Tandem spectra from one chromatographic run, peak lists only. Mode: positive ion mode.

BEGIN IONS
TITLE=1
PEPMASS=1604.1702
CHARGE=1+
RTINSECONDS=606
184.0738 100
END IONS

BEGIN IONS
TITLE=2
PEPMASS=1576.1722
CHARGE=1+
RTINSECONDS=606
184.0737 100
END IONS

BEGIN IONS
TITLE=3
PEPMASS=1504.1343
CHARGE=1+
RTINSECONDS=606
184.0737 100
END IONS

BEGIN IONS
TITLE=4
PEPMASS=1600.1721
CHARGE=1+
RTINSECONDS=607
184.0737 100
792.5931 4
END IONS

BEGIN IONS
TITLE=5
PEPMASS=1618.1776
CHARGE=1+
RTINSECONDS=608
125.0002 4
184.0737 100
185.0769 5
END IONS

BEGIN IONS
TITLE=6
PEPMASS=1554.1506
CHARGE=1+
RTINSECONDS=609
184.0736 100
END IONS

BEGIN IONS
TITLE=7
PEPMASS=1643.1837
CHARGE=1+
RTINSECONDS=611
184.0737 100
185.0772 5
END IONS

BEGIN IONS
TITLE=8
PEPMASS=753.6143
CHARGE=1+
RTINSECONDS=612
86.0971 6
184.0737 100
END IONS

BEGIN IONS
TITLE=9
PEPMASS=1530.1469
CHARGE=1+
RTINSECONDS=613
184.0737 100
185.0771 5
END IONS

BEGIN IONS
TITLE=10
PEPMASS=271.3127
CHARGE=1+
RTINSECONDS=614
82.0658 4
93.0703 1
96.0812 1
271.3127 100
END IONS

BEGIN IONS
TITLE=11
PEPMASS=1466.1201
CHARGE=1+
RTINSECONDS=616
184.0737 100
END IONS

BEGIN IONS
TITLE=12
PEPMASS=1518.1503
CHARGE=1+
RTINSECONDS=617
184.0737 100
772.5884 4
END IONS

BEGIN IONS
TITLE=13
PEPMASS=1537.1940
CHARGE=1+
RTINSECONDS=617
184.0736 100
753.6140 4
784.5862 4
END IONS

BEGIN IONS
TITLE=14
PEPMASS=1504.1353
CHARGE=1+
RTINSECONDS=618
184.0737 100
END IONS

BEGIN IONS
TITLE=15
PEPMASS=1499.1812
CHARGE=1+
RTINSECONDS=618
184.0737 100
END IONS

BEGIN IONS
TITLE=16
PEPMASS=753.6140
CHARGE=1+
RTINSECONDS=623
86.0971 6
184.0736 100
END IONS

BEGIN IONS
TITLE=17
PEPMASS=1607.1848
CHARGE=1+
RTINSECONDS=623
184.0737 100
185.0772 6
END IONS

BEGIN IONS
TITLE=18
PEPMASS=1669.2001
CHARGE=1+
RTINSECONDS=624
184.0737 100
185.0771 5
END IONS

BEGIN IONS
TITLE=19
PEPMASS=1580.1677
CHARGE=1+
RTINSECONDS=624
184.0737 100
END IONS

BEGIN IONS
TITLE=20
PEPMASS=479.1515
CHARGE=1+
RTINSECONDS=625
97.0112 100
479.1521 8
END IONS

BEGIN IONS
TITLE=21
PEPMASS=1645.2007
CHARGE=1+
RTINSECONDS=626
184.0736 100
185.0771 6
END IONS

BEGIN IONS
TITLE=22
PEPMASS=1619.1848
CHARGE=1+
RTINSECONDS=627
184.0736 100
185.0772 6
END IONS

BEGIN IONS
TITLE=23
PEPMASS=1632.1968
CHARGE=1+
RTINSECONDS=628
184.0737 100
END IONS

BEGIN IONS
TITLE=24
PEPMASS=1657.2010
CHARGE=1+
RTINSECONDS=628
184.0736 100
185.0772 5
END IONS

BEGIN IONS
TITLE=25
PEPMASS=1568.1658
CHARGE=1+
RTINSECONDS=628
184.0736 100
END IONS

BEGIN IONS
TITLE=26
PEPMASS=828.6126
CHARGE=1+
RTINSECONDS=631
86.0971 6
184.0736 100
END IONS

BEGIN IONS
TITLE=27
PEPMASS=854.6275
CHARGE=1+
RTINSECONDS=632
86.0971 6
184.0736 100
END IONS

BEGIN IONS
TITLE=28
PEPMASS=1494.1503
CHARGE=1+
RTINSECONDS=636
184.0736 100
734.5706 4
760.5869 5
END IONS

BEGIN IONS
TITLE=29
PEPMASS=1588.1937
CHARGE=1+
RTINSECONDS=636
184.0737 100
END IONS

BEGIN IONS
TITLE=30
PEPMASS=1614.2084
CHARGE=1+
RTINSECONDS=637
184.0737 100
END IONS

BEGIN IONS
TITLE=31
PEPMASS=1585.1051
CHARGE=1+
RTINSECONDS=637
131.0860 5
184.0738 34
341.3066 4
651.5359 100
652.5395 84
END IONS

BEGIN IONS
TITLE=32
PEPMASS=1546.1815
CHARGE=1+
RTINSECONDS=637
184.0737 100
760.5862 4
786.6042 4
END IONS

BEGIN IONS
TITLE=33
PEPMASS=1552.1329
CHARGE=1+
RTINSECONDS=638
184.0736 100
760.5867 7
END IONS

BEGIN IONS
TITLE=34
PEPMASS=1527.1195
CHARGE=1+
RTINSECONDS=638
184.0735 100
185.0771 6
734.5701 5
735.5729 4
END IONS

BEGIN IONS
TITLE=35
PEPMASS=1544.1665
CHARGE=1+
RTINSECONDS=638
184.0736 100
END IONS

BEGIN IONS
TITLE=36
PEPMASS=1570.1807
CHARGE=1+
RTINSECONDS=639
184.0736 100
END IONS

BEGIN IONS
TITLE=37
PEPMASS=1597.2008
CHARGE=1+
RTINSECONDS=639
184.0736 100
185.0770 6
END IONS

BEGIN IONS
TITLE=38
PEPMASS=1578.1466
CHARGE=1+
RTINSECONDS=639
184.0736 100
786.6002 7
END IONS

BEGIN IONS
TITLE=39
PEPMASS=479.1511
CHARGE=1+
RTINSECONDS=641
97.0112 100
479.1521 7
END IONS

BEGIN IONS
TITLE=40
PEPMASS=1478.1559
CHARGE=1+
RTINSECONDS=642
184.0736 100
718.5753 4
END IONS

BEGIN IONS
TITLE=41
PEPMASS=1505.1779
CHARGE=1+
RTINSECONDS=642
184.0736 100
185.0771 6
END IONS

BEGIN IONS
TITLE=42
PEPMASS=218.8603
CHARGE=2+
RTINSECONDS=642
60.5804 100
70.0613 70
159.1174 66
212.4769 77
END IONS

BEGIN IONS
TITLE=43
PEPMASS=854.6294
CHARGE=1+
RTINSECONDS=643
86.0971 6
184.0736 100
END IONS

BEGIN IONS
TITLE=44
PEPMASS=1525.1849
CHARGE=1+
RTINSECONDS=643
184.0736 100
185.0771 24
186.0781 14
END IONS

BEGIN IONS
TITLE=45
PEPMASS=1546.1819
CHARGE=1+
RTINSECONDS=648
184.0736 100
786.6023 4
END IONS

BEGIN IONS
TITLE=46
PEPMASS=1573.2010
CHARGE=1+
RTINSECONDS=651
184.0737 100
185.0772 5
786.6030 4
END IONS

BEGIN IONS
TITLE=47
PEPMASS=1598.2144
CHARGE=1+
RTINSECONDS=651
184.0736 100
786.5989 4
END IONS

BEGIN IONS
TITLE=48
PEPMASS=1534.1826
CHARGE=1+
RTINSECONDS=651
184.0736 100
END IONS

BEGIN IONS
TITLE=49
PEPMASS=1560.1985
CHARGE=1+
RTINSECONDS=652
184.0737 100
774.6033 4
786.6016 4
END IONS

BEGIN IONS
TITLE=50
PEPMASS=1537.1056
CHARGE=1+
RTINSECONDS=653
184.0736 100
185.0771 15
186.0781 5
203.1796 4
341.3055 27
342.3087 8
627.5360 51
628.5389 41
END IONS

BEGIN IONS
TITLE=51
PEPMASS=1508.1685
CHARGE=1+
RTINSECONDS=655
184.0736 100
END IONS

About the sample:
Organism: Danio rerio
Acquired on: Thermo Q Exactive HF-X Orbitrap
Preparation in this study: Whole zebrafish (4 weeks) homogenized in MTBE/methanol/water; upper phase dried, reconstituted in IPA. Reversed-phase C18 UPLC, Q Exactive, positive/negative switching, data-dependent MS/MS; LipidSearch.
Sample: genotype: tango2 mutant; material: muscle; method: reversed phase C18, positive/negative switching, lipidomics; time: 4 weeks; chromatography: Reversed phase; ACQUITY UPLC BEH C18 (100 x 2.1mm,1.7um)
Project: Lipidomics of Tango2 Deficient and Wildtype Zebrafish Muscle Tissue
